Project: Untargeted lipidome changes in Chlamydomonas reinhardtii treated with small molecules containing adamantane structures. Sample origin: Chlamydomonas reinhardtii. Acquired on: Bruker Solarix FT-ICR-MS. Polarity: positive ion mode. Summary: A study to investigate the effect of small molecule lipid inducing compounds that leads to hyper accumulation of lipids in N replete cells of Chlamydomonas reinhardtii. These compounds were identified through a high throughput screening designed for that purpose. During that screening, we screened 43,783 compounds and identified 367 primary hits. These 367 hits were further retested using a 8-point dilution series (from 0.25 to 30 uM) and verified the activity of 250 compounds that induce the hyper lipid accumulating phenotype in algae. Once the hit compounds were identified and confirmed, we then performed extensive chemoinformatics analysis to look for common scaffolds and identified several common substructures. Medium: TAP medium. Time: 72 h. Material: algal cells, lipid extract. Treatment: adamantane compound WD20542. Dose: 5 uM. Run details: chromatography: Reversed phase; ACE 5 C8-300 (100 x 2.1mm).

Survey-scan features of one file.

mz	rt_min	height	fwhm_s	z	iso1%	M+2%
800.556	22.89	5.0e6	17	1	56	-
762.511	22.89	4.3e6	15	1	49	-
1940.706	22.90	4.6e6	7	-	-	-
1924.045	22.90	2.9e6	7	-	-	-
942.524	22.90	2.7e6	20	-	-	-
455.217	22.90	1.8e6	29	2	32	-
800.585	22.91	6.3e6	16	1	57	-
800.523	22.91	3.3e6	9	-	-	-
1940.759	22.92	4.4e6	4	-	-	-
1932.345	22.94	5.0e6	25	-	-	-
800.460	22.94	2.8e6	17	1	54	-
940.428	22.95	6.6e6	26	-	-	-
909.280	22.95	3.2e6	37	-	-	-
453.795	22.95	3.0e6	29	2	65	-
1944.968	22.95	2.9e6	4	-	-	-
1928.203	22.96	4.3e6	5	-	-	-
1718.840	22.96	4.0e6	11	1	126	93
1736.003	22.96	3.3e6	7	1	106	77
1736.872	22.96	1.8e6	5	-	-	-
1932.392	22.97	4.8e6	4	-	-	-
1928.237	22.97	4.1e6	4	-	-	-
1718.403	22.97	3.1e6	10	1	130	106
1101.510	22.97	2.7e6	37	1	81	-
992.577	22.97	2.2e6	33	1	77	-
801.531	22.97	1.8e6	15	-	-	-
1718.717	22.98	4.2e6	8	1	117	85
885.496	22.98	2.3e6	11	1	50	-
1644.047	23.01	4.2e6	11	-	-	-
1608.825	23.01	1.8e6	8	-	-	-
815.536	23.02	3.9e6	14	-	-	-
406.763	23.02	2.9e6	7	2	37	-
1655.998	23.02	2.4e6	8	-	-	-
1606.494	23.02	2.2e6	11	1	92	67
1623.507	23.02	2.0e6	9	1	77	-
1643.896	23.02	1.8e6	11	-	-	-
1226.794	23.02	1.8e6	7	2	115	-
203.131	23.02	1.7e6	12	-	-	-
1640.522	23.04	3.8e6	10	-	-	-
270.837	23.04	3.4e6	12	3	34	-
1641.581	23.04	3.2e6	8	1	104	48
1235.309	23.04	2.3e6	9	2	149	-
832.535	23.04	1.9e6	4	-	-	-
815.518	23.05	3.5e6	15	-	-	-
1640.780	23.05	3.2e6	5	1	121	-
1641.379	23.05	2.2e6	11	2	280	-
1606.822	23.06	3.5e6	11	1	102	-
1609.996	23.06	3.1e6	11	1	41	-
1728.954	23.06	2.5e6	10	-	-	-
905.552	23.07	3.4e6	31	1	55	-
1655.549	23.07	2.3e6	9	-	-	-
406.306	23.07	2.2e6	15	2	46	-
1692.574	23.07	1.9e6	7	2	179	-
1640.906	23.08	5.5e6	5	1	112	60
1726.945	23.08	3.7e6	11	-	-	-
1726.800	23.08	3.4e6	11	-	-	-
1624.851	23.08	2.5e6	8	1	67	-
406.294	23.08	2.4e6	8	2	38	-
270.849	23.08	2.4e6	13	3	29	-
1726.480	23.08	2.3e6	11	1	107	63
1645.048	23.08	1.7e6	9	-	-	-
1727.066	23.09	7.7e6	12	1	94	58
1940.701	23.09	4.7e6	18	-	-	-
1928.187	23.09	4.2e6	15	-	-	-
1634.009	23.10	3.6e6	10	-	-	-
310.858	23.10	2.9e6	13	3	47	-
813.365	23.10	2.7e6	13	1	33	-
733.541	23.10	2.6e6	5	-	-	-
905.459	23.10	2.2e6	20	1	70	-
310.866	23.10	1.8e6	11	-	-	-
1706.081	23.10	1.8e6	10	2	116	-
233.152	23.10	1.8e6	11	-	-	-
466.303	23.11	7.2e6	13	2	44	-
931.531	23.11	4.2e6	21	-	-	-
310.873	23.11	3.3e6	11	3	35	-
374.273	23.11	2.8e6	15	2	43	-
1654.057	23.11	1.9e6	8	2	171	-
832.493	23.11	1.8e6	15	1	56	-
1936.517	23.12	5.5e6	15	-	-	-
832.571	23.12	3.8e6	13	1	51	-
1727.813	23.12	3.3e6	12	-	-	-
832.438	23.12	1.9e6	13	1	51	-
1650.032	23.13	4.3e6	10	1	101	65
940.482	23.13	3.8e6	12	-	-	-
466.352	23.13	2.5e6	12	2	61	-
1635.011	23.13	2.5e6	8	-	-	-
1654.933	23.13	1.9e6	10	-	-	-
764.529	23.13	1.8e6	7	1	52	-
903.447	23.15	5.9e6	17	1	53	-
959.523	23.15	5.8e6	11	1	35	-
1667.059	23.15	5.7e6	10	1	114	67
794.559	23.15	4.7e6	11	1	53	-
904.503	23.15	4.1e6	14	-	-	-
1633.007	23.15	3.6e6	9	-	-	-
1727.948	23.15	3.5e6	13	-	-	-
1666.931	23.15	2.9e6	9	1	114	72
1633.874	23.15	2.0e6	8	-	-	-
794.436	23.15	1.9e6	11	1	59	-
1667.804	23.15	1.8e6	8	1	60	-
749.450	23.16	5.1e6	17	-	-	-
1753.082	23.16	3.1e6	9	1	122	69
950.543	23.16	1.7e6	19	-	-	-
419.248	23.17	7.0e6	11	2	52	-
958.440	23.17	6.5e6	13	1	53	19
939.478	23.17	4.7e6	13	-	-	-
374.256	23.17	4.7e6	17	2	42	-
794.528	23.17	3.3e6	10	1	56	-
419.263	23.17	2.7e6	8	2	54	-
419.280	23.17	2.3e6	9	2	56	-
1649.897	23.17	2.1e6	9	1	90	-
794.486	23.17	2.0e6	9	1	56	-
949.443	23.17	1.7e6	19	1	75	-
1940.721	23.18	4.6e6	7	-	-	-
766.452	23.18	4.5e6	22	1	46	-
479.274	23.18	3.0e6	11	2	57	-
419.271	23.18	2.2e6	8	2	53	-
774.569	23.19	5.9e6	17	1	52	-
919.531	23.19	5.0e6	15	-	-	-
769.525	23.19	4.3e6	10	-	-	-
949.537	23.19	2.7e6	25	-	-	-
451.738	23.19	2.0e6	19	2	62	-
903.380	23.20	4.9e6	27	1	63	-
1924.046	23.20	3.1e6	19	-	-	-
1657.008	23.20	2.9e6	21	1	93	103
383.260	23.20	1.9e6	21	2	46	-
766.541	23.21	7.2e6	17	-	-	-
766.524	23.21	6.3e6	13	1	48	-
375.279	23.21	5.2e6	13	2	42	-
865.420	23.21	3.1e6	7	-	-	-
775.511	23.21	1.8e6	9	-	-	-
748.393	23.21	1.7e6	11	1	55	-
768.482	23.22	5.1e6	6	1	45	-
920.491	23.22	2.6e6	8	-	-	-
919.368	23.22	2.5e6	13	-	-	-
995.578	23.22	2.1e6	26	1	75	-
366.274	23.22	2.1e6	13	2	46	-
995.471	23.22	1.7e6	23	1	52	-
865.503	23.23	7.1e6	16	1	54	22
865.469	23.23	5.5e6	15	1	71	26
366.260	23.23	3.8e6	15	2	48	-
375.285	23.23	3.4e6	15	2	43	-
774.454	23.23	3.0e6	14	1	46	-
919.435	23.23	2.9e6	11	1	64	-
767.508	23.23	2.2e6	11	-	-	-
366.280	23.23	2.0e6	11	2	49	-
755.502	23.23	1.9e6	5	-	-	-
917.458	23.23	1.7e6	12	1	63	-
920.534	23.25	3.5e6	14	1	40	-
758.577	23.25	2.8e6	9	-	-	-
776.469	23.26	7.0e6	17	1	49	16
865.429	23.26	3.7e6	3	1	60	23
903.477	23.27	4.8e6	12	-	-	-
774.508	23.27	3.2e6	10	-	-	-
758.550	23.27	2.9e6	15	1	67	-
775.546	23.27	2.8e6	9	-	-	-
808.622	23.27	2.7e6	15	1	55	-
920.473	23.27	2.3e6	5	1	46	-
766.504	23.28	5.0e6	11	-	-	-
865.358	23.28	3.3e6	15	1	63	22
792.555	23.28	2.3e6	10	-	-	-
771.561	23.28	2.0e6	7	-	-	-
778.590	23.28	1.9e6	18	-	-	-
808.574	23.29	2.3e6	11	-	-	-
758.518	23.30	2.5e6	12	1	63	-
891.502	23.31	6.3e6	15	-	-	-
777.528	23.31	5.0e6	11	-	-	-
388.270	23.31	3.3e6	15	2	48	-
934.551	23.31	2.3e6	3	-	-	-
908.435	23.32	5.0e6	6	-	-	-
891.439	23.32	4.2e6	7	1	68	-
891.349	23.32	3.3e6	14	-	-	-
904.477	23.32	2.9e6	7	-	-	-
939.461	23.32	2.0e6	5	1	79	-
808.598	23.32	1.9e6	7	-	-	-
903.504	23.33	4.6e6	5	-	-	-
645.550	23.35	2.3e6	4	-	-	-
886.457	23.35	2.1e6	3	-	-	-
891.469	23.36	5.2e6	11	1	85	-
645.524	23.36	2.6e6	7	-	-	-
905.483	23.36	2.4e6	7	-	-	-
645.061	23.36	1.9e6	5	-	-	-
906.521	23.36	1.7e6	9	-	-	-
1936.529	23.38	5.5e6	4	-	-	-
1940.722	23.38	4.5e6	4	-	-	-
733.515	23.38	3.1e6	5	-	-	-
729.483	23.38	2.4e6	17	-	-	-
1085.517	23.38	1.8e6	13	-	-	-
869.454	23.38	1.8e6	9	1	61	-
963.507	23.39	4.8e6	7	1	74	-
1644.985	23.39	1.7e6	8	-	-	-
960.574	23.39	1.7e6	9	-	-	-
869.500	23.40	2.8e6	8	1	65	-
886.498	23.41	3.8e6	6	-	-	-
959.519	23.41	3.3e6	9	-	-	-
869.535	23.41	3.3e6	9	1	69	-
1924.059	23.41	2.8e6	4	-	-	-
922.627	23.41	2.6e6	11	1	61	-
646.018	23.41	2.3e6	3	-	-	-
918.496	23.41	1.9e6	9	-	-	-
922.523	23.41	1.8e6	22	1	61	-
1692.898	23.42	3.8e6	3	1	62	-
